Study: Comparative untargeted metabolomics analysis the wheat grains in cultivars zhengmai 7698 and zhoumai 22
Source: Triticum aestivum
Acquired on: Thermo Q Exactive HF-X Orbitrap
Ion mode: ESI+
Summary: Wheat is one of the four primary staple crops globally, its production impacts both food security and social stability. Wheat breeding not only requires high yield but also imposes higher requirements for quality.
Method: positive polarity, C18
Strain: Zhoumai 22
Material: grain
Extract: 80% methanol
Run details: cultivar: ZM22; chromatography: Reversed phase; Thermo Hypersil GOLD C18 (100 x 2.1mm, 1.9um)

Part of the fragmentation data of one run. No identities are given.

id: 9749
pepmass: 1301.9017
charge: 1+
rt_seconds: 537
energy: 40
mz: [98.9845, 104.1073, 124.9998, 184.0732, 520.3395, 782.5684, 1301.9025]
intensity: [4, 2, 20, 100, 11, 19, 8]

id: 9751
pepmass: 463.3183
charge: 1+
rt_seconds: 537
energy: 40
mz: [56.9651, 67.0552, 81.0705, 86.0966, 135.9333, 300.9784, 389.1566, 416.0760, 463.3152]
intensity: [1, 1, 2, 1, 1, 4, 2, 1, 100]

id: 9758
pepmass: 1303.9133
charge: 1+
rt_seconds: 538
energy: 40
mz: [125.0000, 146.9816, 184.0734, 185.0770, 214.1021, 520.3402, 745.4766, 784.5822, 804.5509, 1303.9109]
intensity: [20, 5, 100, 5, 4, 10, 4, 17, 15, 9]

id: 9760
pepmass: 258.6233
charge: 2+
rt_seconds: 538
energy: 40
mz: [136.9311, 154.9417, 172.9524, 210.9680, 245.2297, 319.1945, 337.2043, 455.1870, 473.1974, 474.2019]
intensity: [54, 56, 28, 28, 40, 29, 19, 45, 100, 20]

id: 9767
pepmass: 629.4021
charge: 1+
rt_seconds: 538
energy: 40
mz: [69.9306, 69.9353, 203.0534, 300.9763, 417.2252, 499.3054, 514.3264, 569.3446, 570.3467, 629.4016]
intensity: [3, 2, 2, 2, 7, 3, 2, 53, 4, 100]

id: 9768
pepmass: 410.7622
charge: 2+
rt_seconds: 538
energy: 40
mz: [86.0969, 125.0000, 163.0155, 319.1943, 320.1977, 337.2048, 338.2083, 502.3291, 503.3324, 504.3434]
intensity: [42, 14, 15, 100, 16, 64, 10, 68, 16, 10]

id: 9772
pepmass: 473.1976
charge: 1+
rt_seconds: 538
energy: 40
mz: [136.9312, 154.9418, 172.9525, 192.9577, 210.9683, 228.9787, 319.1947, 337.2050, 455.1872, 473.1983]
intensity: [59, 59, 33, 10, 27, 19, 31, 24, 46, 100]

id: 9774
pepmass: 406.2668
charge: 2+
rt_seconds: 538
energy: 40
mz: [86.0969, 129.5244, 157.5373, 184.0735, 240.0995, 276.2299, 279.6472, 280.1487, 319.1941, 337.2049]
intensity: [15, 13, 15, 19, 27, 41, 100, 27, 27, 20]

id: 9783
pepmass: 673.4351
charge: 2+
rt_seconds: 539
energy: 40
mz: [146.9817, 176.9239, 213.9091, 300.9381, 483.2483, 524.1782, 542.3200, 606.2089, 627.2779, 804.5483]
intensity: [90, 27, 100, 32, 41, 33, 89, 70, 40, 47]

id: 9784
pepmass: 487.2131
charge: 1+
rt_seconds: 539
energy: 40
mz: [136.9311, 154.9417, 172.9524, 192.9576, 210.9681, 228.9786, 319.1943, 337.2050, 455.1870, 473.1975]
intensity: [49, 48, 26, 10, 28, 21, 19, 14, 50, 100]

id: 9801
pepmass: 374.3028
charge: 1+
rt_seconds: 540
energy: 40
mz: [300.9575, 374.3030]
intensity: [2, 100]

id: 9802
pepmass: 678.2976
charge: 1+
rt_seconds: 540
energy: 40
mz: [86.0969, 146.9821, 185.0424, 300.9440, 300.9874, 347.0937, 348.0985, 515.3201, 516.3230, 542.3256]
intensity: [3, 5, 4, 7, 5, 6, 3, 29, 100, 8]

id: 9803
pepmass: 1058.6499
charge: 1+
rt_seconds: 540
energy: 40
mz: [86.0970, 126.8274, 146.9819, 151.9543, 300.9630, 337.2702, 483.2440, 542.3229]
intensity: [15, 11, 43, 12, 71, 17, 16, 100]

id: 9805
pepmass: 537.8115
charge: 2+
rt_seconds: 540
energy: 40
mz: [86.0969, 98.9758, 104.1073, 124.9999, 158.9965, 184.0734, 319.1943, 337.2047, 502.3292, 537.8117]
intensity: [21, 12, 13, 12, 12, 51, 35, 24, 15, 100]

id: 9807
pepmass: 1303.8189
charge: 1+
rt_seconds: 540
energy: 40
mz: [98.9844, 125.0000, 146.9818, 184.0734, 185.0770, 520.3397, 745.4772, 783.5706, 784.5832, 804.5513]
intensity: [4, 20, 6, 100, 5, 9, 7, 4, 17, 23]

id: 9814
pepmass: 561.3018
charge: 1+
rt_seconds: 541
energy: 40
mz: [104.9927, 116.9924, 137.0186, 215.8766, 259.0788, 281.0606, 288.9222, 299.0712, 325.2109, 561.2991]
intensity: [24, 8, 13, 9, 100, 29, 7, 93, 27, 92]

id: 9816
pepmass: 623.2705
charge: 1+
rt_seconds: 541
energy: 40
mz: [138.9680, 170.9944, 180.9784, 192.9791, 206.9941, 315.0361, 333.0480, 401.1972, 413.1978, 577.2653]
intensity: [22, 11, 20, 10, 18, 68, 8, 100, 9, 81]

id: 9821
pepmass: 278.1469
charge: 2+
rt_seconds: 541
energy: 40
mz: [67.0549, 81.0705, 95.0860, 109.1015, 131.0017, 147.0309, 149.0122, 243.2110, 261.2214, 278.1459]
intensity: [27, 34, 30, 17, 32, 16, 17, 15, 29, 100]

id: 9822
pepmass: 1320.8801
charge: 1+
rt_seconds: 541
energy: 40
mz: [95.0858, 146.9820, 300.9424, 300.9841, 621.4865, 709.7297, 745.4774, 804.5516, 805.5496, 805.7087]
intensity: [5, 25, 6, 6, 6, 3, 24, 100, 8, 3]

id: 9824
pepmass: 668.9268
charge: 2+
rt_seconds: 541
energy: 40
mz: [98.9758, 124.9999, 158.9965, 184.0735, 319.1944, 337.2049, 502.3292, 528.8067, 555.2838, 668.9265]
intensity: [26, 24, 24, 49, 55, 38, 66, 20, 32, 100]

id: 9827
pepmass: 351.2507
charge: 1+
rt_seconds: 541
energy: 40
mz: [56.9645, 90.9757, 110.9754, 128.9860, 319.1941, 320.1979, 335.2958, 337.2046, 338.2081, 351.2529]
intensity: [15, 3, 6, 3, 100, 13, 4, 78, 10, 38]

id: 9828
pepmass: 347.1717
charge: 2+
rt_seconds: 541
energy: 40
mz: [57.0706, 71.0862, 131.0016, 147.0307, 149.0120, 156.0359, 213.4846, 266.1457, 293.0547, 347.1718]
intensity: [9, 6, 16, 11, 11, 6, 6, 12, 10, 100]

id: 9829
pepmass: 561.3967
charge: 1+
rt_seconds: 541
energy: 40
mz: [62.9825, 104.9926, 116.9925, 137.0184, 147.0028, 259.0788, 281.0606, 299.0712, 325.2112, 561.3986]
intensity: [4, 16, 6, 9, 4, 72, 22, 69, 19, 100]

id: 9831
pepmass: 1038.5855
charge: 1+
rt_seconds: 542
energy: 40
mz: [124.9377, 167.9800, 184.0741, 198.9744, 300.9716, 426.1092, 461.2041, 522.2571, 523.2582, 555.2304]
intensity: [17, 12, 8, 30, 17, 4, 42, 100, 5, 5]

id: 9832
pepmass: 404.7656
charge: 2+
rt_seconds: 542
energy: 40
mz: [67.0550, 81.0705, 123.0442, 131.0017, 147.0310, 149.0122, 156.0361, 213.6257, 278.1458, 278.6476]
intensity: [6, 7, 12, 15, 11, 13, 8, 8, 100, 26]

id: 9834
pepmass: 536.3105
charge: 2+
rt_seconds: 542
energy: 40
mz: [131.0016, 147.0308, 149.0122, 156.0362, 181.9954, 278.1458, 293.0543, 319.1947, 461.2036, 536.3138]
intensity: [16, 12, 10, 7, 19, 20, 6, 8, 25, 100]

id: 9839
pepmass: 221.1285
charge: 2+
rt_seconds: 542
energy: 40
mz: [58.0659, 81.0706, 90.9771, 95.0859, 96.0812, 138.0915, 148.0754, 160.0761, 214.3675, 221.1285]
intensity: [20, 2, 29, 2, 2, 2, 1, 1, 4, 100]

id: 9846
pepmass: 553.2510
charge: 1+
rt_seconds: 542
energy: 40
mz: [124.9377, 142.9480, 198.9744, 216.9855, 276.2311, 300.2298, 300.9522, 461.2038, 553.2500]
intensity: [12, 3, 100, 7, 2, 6, 2, 6, 78]

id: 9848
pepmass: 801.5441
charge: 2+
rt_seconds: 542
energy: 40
mz: [124.9997, 184.0738, 300.9551, 319.1940, 502.3298, 503.3330, 661.4227, 661.9252, 801.5397, 1100.7552]
intensity: [9, 9, 24, 9, 38, 9, 14, 12, 100, 13]

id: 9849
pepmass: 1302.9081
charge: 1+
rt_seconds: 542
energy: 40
mz: [98.9847, 125.0001, 184.0736, 185.0772, 520.3394, 521.3425, 782.5706, 783.5727, 804.5522, 1302.9091]
intensity: [5, 21, 100, 8, 9, 4, 6, 12, 11, 7]

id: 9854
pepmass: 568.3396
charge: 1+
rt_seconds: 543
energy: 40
mz: [60.0816, 86.0969, 104.1074, 125.0000, 184.0734, 215.0984, 215.1253, 522.2448, 550.3300, 568.3352]
intensity: [13, 41, 84, 28, 100, 8, 11, 14, 6, 39]

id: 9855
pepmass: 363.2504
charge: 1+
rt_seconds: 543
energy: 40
mz: [84.9605, 90.9771, 158.9640, 214.0280, 214.0546, 226.9518, 300.9622, 317.1980, 335.2085, 363.2499]
intensity: [4, 25, 15, 2, 7, 9, 2, 2, 12, 100]

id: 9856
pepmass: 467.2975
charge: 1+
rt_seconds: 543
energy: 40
mz: [51.9201, 51.9231, 51.9262, 64.9781, 215.7550, 215.7809, 232.9292, 262.9232, 300.9707, 467.2990]
intensity: [3, 1, 1, 1, 1, 4, 1, 2, 2, 100]

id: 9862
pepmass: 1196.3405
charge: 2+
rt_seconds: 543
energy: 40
mz: [221.6600, 221.6813, 300.9035, 300.9648, 712.7210, 804.5477, 805.5542, 806.5593, 1237.0448, 1779.3860]
intensity: [33, 18, 22, 94, 24, 100, 34, 29, 18, 18]

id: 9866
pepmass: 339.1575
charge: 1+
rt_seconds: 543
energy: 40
mz: [56.9653, 69.0702, 84.9602, 142.9386, 217.9261, 293.1987, 309.1928, 310.2046, 311.2088, 339.1584]
intensity: [1, 1, 8, 38, 2, 3, 3, 1, 17, 100]

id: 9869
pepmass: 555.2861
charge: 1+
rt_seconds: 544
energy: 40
mz: [98.9756, 112.9912, 131.0016, 158.9964, 198.9742, 275.0435, 293.0542, 319.1940, 337.2044, 555.2905]
intensity: [42, 30, 19, 27, 14, 18, 28, 41, 28, 100]

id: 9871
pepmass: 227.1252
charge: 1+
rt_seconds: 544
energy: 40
mz: [90.9770, 158.9641, 227.1239]
intensity: [100, 19, 16]

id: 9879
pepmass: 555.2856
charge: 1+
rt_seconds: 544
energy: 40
mz: [98.9758, 112.9913, 131.0017, 158.9967, 198.9747, 275.0439, 293.0547, 319.1946, 337.2052, 555.2904]
intensity: [40, 29, 19, 28, 19, 18, 31, 39, 27, 100]

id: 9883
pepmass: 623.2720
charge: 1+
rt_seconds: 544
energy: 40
mz: [138.9680, 170.9949, 180.9795, 206.9947, 214.7570, 300.9517, 315.0366, 401.1975, 577.2661, 623.2724]
intensity: [30, 15, 20, 30, 17, 12, 80, 100, 93, 14]

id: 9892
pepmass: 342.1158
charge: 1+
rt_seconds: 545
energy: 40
mz: [88.9529, 90.9772, 144.9344, 181.0494, 283.2630, 296.1876, 300.9826, 312.1837, 314.1975, 342.1161]
intensity: [3, 1, 2, 1, 1, 1, 1, 1, 6, 100]

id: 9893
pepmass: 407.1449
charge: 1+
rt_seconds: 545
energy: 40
mz: [90.9769, 142.9385, 213.7829, 213.8086, 277.2333, 300.9734, 339.1572, 340.1599]
intensity: [3, 29, 11, 3, 2, 3, 100, 8]

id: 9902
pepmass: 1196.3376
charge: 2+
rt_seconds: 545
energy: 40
mz: [213.8464, 213.8725, 300.9708, 775.5688, 804.5496, 805.5537, 1428.1732, 1589.0455]
intensity: [100, 17, 30, 8, 24, 15, 8, 9]

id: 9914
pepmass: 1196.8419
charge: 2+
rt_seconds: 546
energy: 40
mz: [174.0887, 213.6478, 213.6798, 213.7046, 290.6479, 300.8968, 300.9826, 745.1992, 804.5441, 806.5639]
intensity: [8, 9, 100, 54, 7, 8, 28, 8, 25, 16]

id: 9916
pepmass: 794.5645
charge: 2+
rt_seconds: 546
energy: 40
mz: [198.9742, 215.9010, 484.3248, 632.5624]
intensity: [44, 34, 100, 33]

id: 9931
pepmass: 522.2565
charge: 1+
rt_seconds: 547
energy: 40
mz: [58.0295, 124.9376, 142.9483, 167.9798, 184.0734, 198.9743, 216.9851, 461.2036, 504.2457, 522.2566]
intensity: [2, 28, 5, 3, 5, 99, 12, 8, 2, 100]

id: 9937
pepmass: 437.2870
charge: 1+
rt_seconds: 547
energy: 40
mz: [56.9655, 90.9772, 134.8873, 176.9933, 300.9792, 301.2132, 317.1789, 335.1895, 391.2145, 437.2883]
intensity: [1, 1, 1, 2, 1, 1, 6, 1, 1, 100]

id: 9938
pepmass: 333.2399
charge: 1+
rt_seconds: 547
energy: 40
mz: [56.9654, 123.0442, 135.0029, 213.9829, 214.0086, 300.9779, 301.0770, 301.1400, 301.2122, 333.2400]
intensity: [1, 2, 5, 2, 10, 2, 2, 2, 2, 100]

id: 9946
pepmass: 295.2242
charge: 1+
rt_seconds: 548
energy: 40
mz: [71.0860, 81.0704, 83.0852, 84.9600, 90.9771, 95.0858, 158.9642, 184.0747, 226.9516, 295.2240]
intensity: [2, 2, 2, 2, 71, 2, 34, 2, 18, 100]

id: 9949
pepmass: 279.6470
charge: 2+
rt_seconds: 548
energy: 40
mz: [67.0549, 81.0705, 95.0860, 104.1074, 129.5245, 148.5322, 157.5376, 184.0736, 262.2251, 279.6472]
intensity: [24, 33, 30, 25, 31, 23, 33, 27, 27, 100]

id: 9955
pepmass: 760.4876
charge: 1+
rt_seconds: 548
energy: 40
mz: [60.0815, 86.0969, 124.9999, 184.0732, 214.0770]
intensity: [4, 22, 17, 100, 2]

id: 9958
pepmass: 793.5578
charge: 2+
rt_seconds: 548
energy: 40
mz: [176.9927, 195.0032, 198.9744, 214.3553, 214.3817, 337.2735, 439.2210, 457.2333, 484.3228, 502.3286]
intensity: [20, 41, 100, 19, 28, 25, 22, 38, 12, 27]

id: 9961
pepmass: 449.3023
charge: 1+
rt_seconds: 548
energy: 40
mz: [124.9377, 136.9310, 154.9419, 172.9530, 210.9681, 214.1535, 214.1911, 228.9796, 300.9373, 449.3018]
intensity: [4, 8, 6, 5, 3, 5, 9, 3, 2, 100]

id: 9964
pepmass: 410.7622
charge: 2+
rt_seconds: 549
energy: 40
mz: [86.0969, 125.0000, 163.0155, 319.1942, 320.1978, 337.2047, 338.2085, 502.3289, 503.3322, 504.3431]
intensity: [37, 13, 15, 100, 16, 68, 10, 71, 17, 8]

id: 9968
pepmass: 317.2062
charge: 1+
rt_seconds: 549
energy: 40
mz: [56.9655, 62.9825, 104.9923, 299.2351, 300.9664, 317.2069]
intensity: [1, 35, 2, 1, 2, 100]

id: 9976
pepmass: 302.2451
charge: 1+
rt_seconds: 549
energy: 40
mz: [196.9058, 302.2455]
intensity: [1, 100]

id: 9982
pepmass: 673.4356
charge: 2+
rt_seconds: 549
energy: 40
mz: [104.1074, 146.9818, 203.0085, 213.4906, 213.5171, 300.9746, 483.2488, 542.3190, 745.4777, 804.5513]
intensity: [99, 46, 31, 40, 100, 32, 39, 74, 27, 59]

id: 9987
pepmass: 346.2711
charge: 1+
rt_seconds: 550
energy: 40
mz: [300.9737, 346.2714]
intensity: [1, 100]

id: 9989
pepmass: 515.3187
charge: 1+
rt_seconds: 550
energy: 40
mz: [104.1072, 136.9310, 154.9419, 203.0530, 300.9681, 423.1892, 457.2324, 460.2116, 483.3411, 515.3189]
intensity: [2, 1, 1, 1, 2, 1, 1, 1, 1, 100]

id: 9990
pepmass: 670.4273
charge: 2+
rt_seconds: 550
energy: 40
mz: [104.1073, 125.0000, 163.0157, 180.9573, 319.1942, 337.2046, 502.3293, 530.3076, 670.4280, 1236.7521]
intensity: [100, 12, 13, 10, 19, 13, 42, 14, 57, 11]

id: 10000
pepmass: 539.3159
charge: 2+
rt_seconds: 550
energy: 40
mz: [86.0969, 104.1073, 180.9572, 184.0735, 319.1944, 473.1981, 502.3302, 509.7763, 539.3165, 974.5178]
intensity: [11, 60, 3, 5, 6, 3, 4, 5, 100, 3]

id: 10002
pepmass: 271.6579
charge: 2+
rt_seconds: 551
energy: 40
mz: [67.0549, 81.0704, 104.1073, 140.5436, 149.5487, 150.0499, 156.5566, 240.0997, 271.6584, 280.0796]
intensity: [16, 15, 52, 19, 100, 18, 19, 16, 33, 14]

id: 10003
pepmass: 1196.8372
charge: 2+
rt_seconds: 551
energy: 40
mz: [216.5725, 216.5991, 483.2484, 542.3213, 804.5471, 805.5513, 806.5602, 980.5300, 1061.6528, 1129.6292]
intensity: [30, 15, 76, 68, 29, 14, 21, 17, 100, 15]

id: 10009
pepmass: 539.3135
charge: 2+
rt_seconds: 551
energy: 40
mz: [86.0969, 104.1072, 180.9572, 184.0735, 215.0931, 319.1942, 473.1966, 502.3293, 509.7768, 539.3152]
intensity: [16, 92, 6, 7, 4, 8, 4, 7, 8, 100]

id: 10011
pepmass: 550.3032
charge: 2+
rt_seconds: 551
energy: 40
mz: [86.0969, 104.1073, 203.0081, 262.0814, 319.1943, 337.2051, 601.1605, 893.4007, 894.4067, 996.4995]
intensity: [11, 100, 13, 6, 11, 8, 5, 20, 6, 4]

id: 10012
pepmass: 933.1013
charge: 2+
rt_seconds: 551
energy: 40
mz: [146.9816, 216.3428, 300.9503, 300.9823, 483.2467, 542.3212, 745.4689, 804.5491, 805.5408, 1749.7936]
intensity: [45, 100, 16, 17, 58, 89, 13, 39, 14, 13]

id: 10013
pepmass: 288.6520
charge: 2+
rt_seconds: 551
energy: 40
mz: [86.0970, 90.9771, 104.1074, 149.5489, 150.0497, 184.0737, 220.9345, 240.0997, 272.1593, 272.6587]
intensity: [6, 100, 17, 8, 9, 15, 67, 9, 14, 9]

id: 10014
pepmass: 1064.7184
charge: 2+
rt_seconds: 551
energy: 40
mz: [146.9819, 213.4236, 213.4500, 483.2480, 484.2522, 485.2539, 542.3207, 543.3256, 544.3277, 545.3314]
intensity: [42, 35, 40, 35, 52, 48, 50, 100, 98, 51]

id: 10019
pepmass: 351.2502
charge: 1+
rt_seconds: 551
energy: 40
mz: [56.9655, 71.9523, 110.9756, 128.9858, 300.9581, 319.1941, 320.1982, 337.2043, 338.2079, 351.2509]
intensity: [5, 2, 2, 1, 3, 40, 5, 30, 4, 100]

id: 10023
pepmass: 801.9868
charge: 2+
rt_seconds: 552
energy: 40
mz: [124.9994, 146.9816, 184.0732, 215.0215, 300.9845, 319.1952, 483.2488, 502.3276, 542.3224, 543.3179]
intensity: [15, 24, 16, 96, 15, 16, 60, 59, 100, 21]

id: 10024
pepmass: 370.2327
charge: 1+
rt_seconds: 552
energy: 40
mz: [73.0474, 90.9771, 91.0578, 268.9793, 285.0094, 300.9564, 302.2453, 303.2462, 338.2004, 355.0691]
intensity: [23, 90, 24, 9, 23, 12, 100, 8, 6, 24]

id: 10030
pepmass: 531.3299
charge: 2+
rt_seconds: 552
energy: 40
mz: [86.0969, 104.1073, 125.0002, 184.0737, 195.0034, 204.0634, 502.3314, 522.3196, 531.3226, 542.3080]
intensity: [28, 100, 5, 6, 15, 8, 17, 5, 18, 6]

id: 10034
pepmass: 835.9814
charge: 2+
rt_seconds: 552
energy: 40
mz: [146.9823, 300.9382, 300.9797, 483.2459, 484.2580, 542.3199, 709.4324, 776.5235, 866.5179, 1061.6477]
intensity: [77, 22, 71, 57, 17, 100, 23, 44, 36, 20]

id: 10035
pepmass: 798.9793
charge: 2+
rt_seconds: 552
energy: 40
mz: [184.0732, 300.9742, 519.2928, 521.3067, 539.3113, 539.8154, 798.9832, 800.5366, 974.5178, 1494.8401]
intensity: [64, 43, 100, 73, 89, 59, 66, 79, 38, 44]

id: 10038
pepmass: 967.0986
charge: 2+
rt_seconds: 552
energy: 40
mz: [146.9813, 221.6584, 221.6792, 300.9660, 461.2036, 483.2481, 542.3244, 804.5437, 899.4260, 1325.9397]
intensity: [41, 39, 22, 100, 28, 71, 97, 25, 26, 26]

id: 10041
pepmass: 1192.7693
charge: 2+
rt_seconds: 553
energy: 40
mz: [214.4536, 214.4788, 300.9464, 483.2473, 542.3201, 804.5532, 894.3997, 997.5056, 1061.6479, 1323.8734]
intensity: [93, 40, 23, 59, 100, 49, 32, 47, 27, 27]

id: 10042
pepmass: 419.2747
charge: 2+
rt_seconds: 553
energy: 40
mz: [104.1074, 112.9913, 129.5245, 138.5297, 148.5322, 157.5376, 184.0736, 279.6469, 280.1487, 319.1944]
intensity: [12, 7, 15, 7, 16, 25, 17, 100, 27, 8]

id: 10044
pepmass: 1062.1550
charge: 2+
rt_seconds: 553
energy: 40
mz: [146.9817, 300.9743, 337.2731, 483.2478, 484.2525, 542.3210, 543.3246]
intensity: [17, 4, 6, 54, 9, 100, 21]

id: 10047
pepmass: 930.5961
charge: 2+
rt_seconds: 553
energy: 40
mz: [184.0736, 300.9601, 319.1935, 473.1955, 502.3279, 670.4275, 670.9296, 671.4319, 930.5871, 1756.0776]
intensity: [46, 32, 39, 26, 51, 37, 30, 31, 100, 27]

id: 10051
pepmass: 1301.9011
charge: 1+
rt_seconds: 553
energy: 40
mz: [98.9845, 104.1073, 124.9999, 184.0733, 520.3397, 782.5684, 1301.9025]
intensity: [4, 15, 20, 100, 19, 28, 9]

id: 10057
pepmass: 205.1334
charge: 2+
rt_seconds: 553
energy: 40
mz: [58.0658, 79.0549, 81.0703, 93.0703, 107.0859, 121.1012, 135.1169, 149.1325, 205.1335, 217.5784]
intensity: [18, 2, 2, 4, 3, 4, 2, 1, 100, 2]

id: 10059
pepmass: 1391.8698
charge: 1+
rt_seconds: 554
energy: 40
mz: [104.1073, 146.9817, 300.9615, 483.2477, 542.3215, 745.4796, 804.5507, 805.5543, 1323.8820, 1324.8893]
intensity: [42, 44, 9, 19, 49, 13, 100, 9, 47, 9]

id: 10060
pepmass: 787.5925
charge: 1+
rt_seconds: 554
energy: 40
mz: [60.0814, 86.0969, 87.1001, 124.9998, 127.0042, 184.0733, 185.0768, 186.0777, 187.0814, 787.5986]
intensity: [5, 26, 6, 22, 4, 100, 32, 24, 3, 5]

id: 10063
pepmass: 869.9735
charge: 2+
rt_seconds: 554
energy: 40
mz: [162.9468, 184.0743, 300.9515, 483.2501, 504.3394, 505.3473, 542.3210, 710.1258, 823.5323, 1137.6549]
intensity: [21, 20, 100, 24, 29, 27, 43, 35, 39, 21]

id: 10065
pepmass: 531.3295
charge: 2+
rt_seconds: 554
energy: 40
mz: [86.0969, 104.1073, 125.0002, 184.0735, 195.0036, 204.0634, 214.5319, 502.3318, 522.3203, 542.3068]
intensity: [28, 100, 5, 6, 9, 6, 5, 14, 7, 5]

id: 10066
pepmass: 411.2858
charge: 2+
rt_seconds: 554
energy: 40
mz: [86.0969, 125.0000, 149.5490, 163.0155, 271.6582, 319.1944, 320.1981, 337.2049, 502.3289, 503.3325]
intensity: [48, 17, 24, 17, 23, 100, 21, 62, 68, 21]

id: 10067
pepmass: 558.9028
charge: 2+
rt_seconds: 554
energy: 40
mz: [81.0704, 86.0970, 95.0860, 104.1074, 214.9644, 245.2266, 263.2371, 279.6473, 280.2638, 499.2204]
intensity: [35, 28, 37, 100, 27, 31, 65, 87, 66, 30]

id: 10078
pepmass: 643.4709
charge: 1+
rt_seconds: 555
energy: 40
mz: [84.9602, 300.9696, 316.1942, 318.2106, 334.2046, 336.2210, 337.2239, 364.2158, 365.2203, 463.2094]
intensity: [15, 5, 11, 40, 11, 69, 5, 100, 5, 4]

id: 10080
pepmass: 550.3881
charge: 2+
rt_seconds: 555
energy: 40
mz: [86.0969, 104.1072, 203.0079, 262.0813, 319.1942, 337.2046, 502.3287, 601.1600, 893.4005, 894.4028]
intensity: [18, 100, 13, 7, 37, 23, 25, 5, 20, 7]

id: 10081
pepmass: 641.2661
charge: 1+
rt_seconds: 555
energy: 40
mz: [104.1066, 124.9374, 142.9475, 215.7813, 268.9788, 286.9902, 461.2035, 461.2598, 462.2049, 641.2665]
intensity: [2, 8, 2, 7, 2, 60, 100, 2, 8, 32]

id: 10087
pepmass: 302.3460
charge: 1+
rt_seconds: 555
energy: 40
mz: [214.2573]
intensity: [100]

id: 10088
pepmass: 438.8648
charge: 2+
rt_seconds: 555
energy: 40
mz: [159.6089, 160.1106, 168.6142, 169.1159, 175.6221, 177.6194, 180.1222, 299.2368, 299.7386, 300.2397]
intensity: [49, 8, 60, 9, 10, 4, 3, 100, 33, 2]

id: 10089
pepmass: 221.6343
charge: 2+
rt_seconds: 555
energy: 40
mz: [58.0659, 67.0549, 81.0704, 90.9771, 93.0704, 95.0860, 109.1015, 121.1013, 123.1170, 203.1795]
intensity: [37, 42, 81, 25, 10, 100, 56, 20, 23, 16]

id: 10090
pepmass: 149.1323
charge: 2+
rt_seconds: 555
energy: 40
mz: [62.4056, 65.8780, 65.9736, 81.0705, 84.9602, 86.1542, 102.9707, 149.1320, 214.6718, 298.2036]
intensity: [3, 3, 4, 3, 100, 3, 4, 3, 47, 3]

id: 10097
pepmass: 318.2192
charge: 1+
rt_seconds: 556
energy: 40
mz: [56.9655, 96.9840, 109.9916, 128.0021, 142.0174, 184.0647, 213.9047, 238.1119, 252.1261, 316.1949]
intensity: [76, 47, 73, 59, 25, 30, 41, 54, 31, 100]

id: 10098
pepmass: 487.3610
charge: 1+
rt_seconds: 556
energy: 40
mz: [90.9769, 136.9310, 154.9417, 172.9523, 210.9680, 228.9786, 300.9682, 455.1871, 473.1974, 487.3600]
intensity: [1, 3, 3, 1, 2, 1, 1, 2, 5, 100]

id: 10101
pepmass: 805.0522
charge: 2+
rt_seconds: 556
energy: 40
mz: [119.0857, 121.1012, 146.9818, 300.9622, 465.2384, 599.5032, 621.4854, 622.4883, 745.4775, 746.4813]
intensity: [3, 4, 91, 8, 4, 8, 58, 20, 100, 44]

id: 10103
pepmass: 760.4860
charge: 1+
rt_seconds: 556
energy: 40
mz: [60.0815, 86.0969, 124.9999, 184.0731]
intensity: [3, 20, 17, 100]

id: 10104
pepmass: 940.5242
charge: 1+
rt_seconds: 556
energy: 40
mz: [86.0971, 146.9818, 197.9952, 208.9419, 222.1939, 300.9641, 420.6543, 710.8198, 745.4711, 804.5503]
intensity: [28, 54, 26, 22, 23, 98, 27, 23, 45, 100]

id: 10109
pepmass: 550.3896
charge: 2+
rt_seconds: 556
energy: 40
mz: [86.0969, 104.1072, 203.0078, 319.1942, 320.1982, 337.2047, 410.7612, 502.3287, 503.3313, 893.4007]
intensity: [34, 100, 13, 79, 10, 57, 12, 65, 11, 21]

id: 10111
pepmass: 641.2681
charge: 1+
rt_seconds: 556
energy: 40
mz: [124.9376, 142.9484, 268.9797, 286.9904, 300.9620, 461.2038, 462.2071, 641.2667]
intensity: [8, 3, 3, 62, 5, 100, 7, 36]
